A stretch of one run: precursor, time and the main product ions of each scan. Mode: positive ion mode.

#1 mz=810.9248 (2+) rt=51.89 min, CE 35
m/z:736.3482, rel:100.0
m/z:736.9969, rel:60.2
m/z:679.8180, rel:45.4
m/z:680.4520, rel:38.0
m/z:1164.5082, rel:24.8
m/z:666.0294, rel:16.1
m/z:787.8642, rel:15.3
m/z:1165.5184, rel:14.5
m/z:722.3246, rel:13.7
m/z:788.4905, rel:11.8
m/z:1065.4478, rel:11.7
m/z:1221.5400, rel:9.4
m/z:723.0733, rel:9.3
m/z:793.1611, rel:9.1

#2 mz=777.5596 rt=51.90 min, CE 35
m/z:615.4750, rel:100.0
m/z:759.3719, rel:52.2
m/z:649.6748, rel:28.3
m/z:481.4405, rel:15.1
m/z:553.5361, rel:14.9
m/z:478.4985, rel:14.0
m/z:745.4564, rel:13.5
m/z:723.6194, rel:11.8
m/z:502.5959, rel:10.8
m/z:705.6258, rel:9.4
m/z:667.3006, rel:8.4
m/z:719.3701, rel:7.2
m/z:479.4286, rel:6.5
m/z:350.8447, rel:5.8

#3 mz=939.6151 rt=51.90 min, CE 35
m/z:916.1563, rel:100.0
m/z:855.6345, rel:90.2
m/z:715.7311, rel:33.4
m/z:647.2575, rel:29.8
m/z:331.2289, rel:29.5
m/z:434.8898, rel:26.0
m/z:641.6223, rel:18.2
m/z:418.2557, rel:15.6
m/z:597.1130, rel:14.7
m/z:677.5728, rel:14.7
m/z:570.5494, rel:10.2
m/z:777.6360, rel:8.4

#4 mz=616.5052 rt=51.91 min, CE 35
m/z:598.4823, rel:100.0
m/z:524.4402, rel:24.6
m/z:542.4796, rel:17.8
m/z:506.3450, rel:11.6
m/z:560.4357, rel:8.3
m/z:546.4120, rel:7.6
m/z:504.3677, rel:7.0
m/z:490.4369, rel:6.2
m/z:523.7482, rel:5.5
m/z:532.5340, rel:5.4
m/z:541.7919, rel:4.7
m/z:562.6708, rel:4.6
m/z:489.5380, rel:4.6
m/z:335.2772, rel:4.5

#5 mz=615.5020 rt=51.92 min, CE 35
m/z:597.4982, rel:100.0
m/z:523.4306, rel:32.7
m/z:541.4553, rel:18.6
m/z:505.3936, rel:12.0
m/z:337.3394, rel:10.3
m/z:531.4659, rel:9.9
m/z:503.4581, rel:9.9
m/z:517.4139, rel:9.8
m/z:545.3605, rel:7.5
m/z:491.5111, rel:6.9
m/z:335.3848, rel:6.8
m/z:579.4323, rel:6.3
m/z:339.3760, rel:6.0
m/z:315.1962, rel:5.6

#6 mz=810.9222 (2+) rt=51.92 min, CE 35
m/z:736.3814, rel:100.0
m/z:680.0554, rel:80.8
m/z:737.0107, rel:68.6
m/z:788.0492, rel:27.3
m/z:1164.4723, rel:24.1
m/z:1165.5376, rel:23.0
m/z:666.0751, rel:19.5
m/z:722.5746, rel:16.7
m/z:1065.4238, rel:15.8
m/z:1221.5699, rel:11.7
m/z:793.1498, rel:11.4
m/z:680.9372, rel:9.8
m/z:994.3926, rel:8.1
m/z:728.0129, rel:7.8

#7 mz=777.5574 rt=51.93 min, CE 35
m/z:615.5319, rel:100.0
m/z:759.3393, rel:53.6
m/z:553.2695, rel:33.7
m/z:478.5198, rel:23.5
m/z:502.3864, rel:19.8
m/z:649.5071, rel:17.9
m/z:481.3786, rel:17.8
m/z:723.3475, rel:16.5
m/z:521.3446, rel:15.8
m/z:479.3722, rel:12.3
m/z:640.9000, rel:10.2
m/z:503.5276, rel:10.2
m/z:309.0783, rel:10.1
m/z:705.5471, rel:8.0

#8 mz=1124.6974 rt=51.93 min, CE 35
m/z:1066.5797, rel:100.0
m/z:1065.5751, rel:42.6
m/z:1106.6212, rel:24.5
m/z:1105.7584, rel:11.4
m/z:995.5632, rel:6.3
m/z:1038.6267, rel:4.3
m/z:1067.5537, rel:3.9
m/z:994.6233, rel:3.8
m/z:1096.6340, rel:3.6

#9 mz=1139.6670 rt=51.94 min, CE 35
m/z:1081.5367, rel:100.0
m/z:1121.5803, rel:37.0
m/z:1082.5187, rel:4.1
m/z:1010.5396, rel:3.4
m/z:1053.6658, rel:3.0

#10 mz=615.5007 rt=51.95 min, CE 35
m/z:597.5145, rel:100.0
m/z:523.3776, rel:34.4
m/z:541.4987, rel:20.2
m/z:505.4764, rel:13.7
m/z:517.4631, rel:12.7
m/z:335.4036, rel:10.8
m/z:503.5270, rel:9.4
m/z:531.4531, rel:9.3
m/z:337.3965, rel:8.6
m/z:559.3738, rel:8.5
m/z:557.6258, rel:5.7
m/z:579.4614, rel:5.6
m/z:297.2949, rel:5.3
m/z:339.3027, rel:5.0

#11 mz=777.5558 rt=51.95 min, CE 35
m/z:615.3937, rel:100.0
m/z:759.1857, rel:67.6
m/z:553.6899, rel:48.9
m/z:481.3209, rel:42.4
m/z:723.4155, rel:19.6
m/z:649.4751, rel:18.3
m/z:480.1630, rel:16.0
m/z:689.1119, rel:15.4
m/z:478.3486, rel:13.5
m/z:481.9583, rel:11.5
m/z:741.1435, rel:11.5
m/z:523.3061, rel:10.3
m/z:650.1629, rel:10.0
m/z:502.2580, rel:9.6

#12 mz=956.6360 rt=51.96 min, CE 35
m/z:529.2848, rel:100.0
m/z:615.3887, rel:99.8
m/z:563.5471, rel:32.2
m/z:891.4210, rel:25.5
m/z:407.4084, rel:24.4
m/z:526.3790, rel:21.9
m/z:455.2430, rel:15.1
m/z:850.3742, rel:13.4
m/z:597.2429, rel:10.7

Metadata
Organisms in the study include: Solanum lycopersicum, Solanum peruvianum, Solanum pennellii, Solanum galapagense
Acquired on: LTQ-FT (Thermo Fisher Scientific)
Sample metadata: cultivar: LA1408; tissue: fruit; organism: Solanum galapagense
Project: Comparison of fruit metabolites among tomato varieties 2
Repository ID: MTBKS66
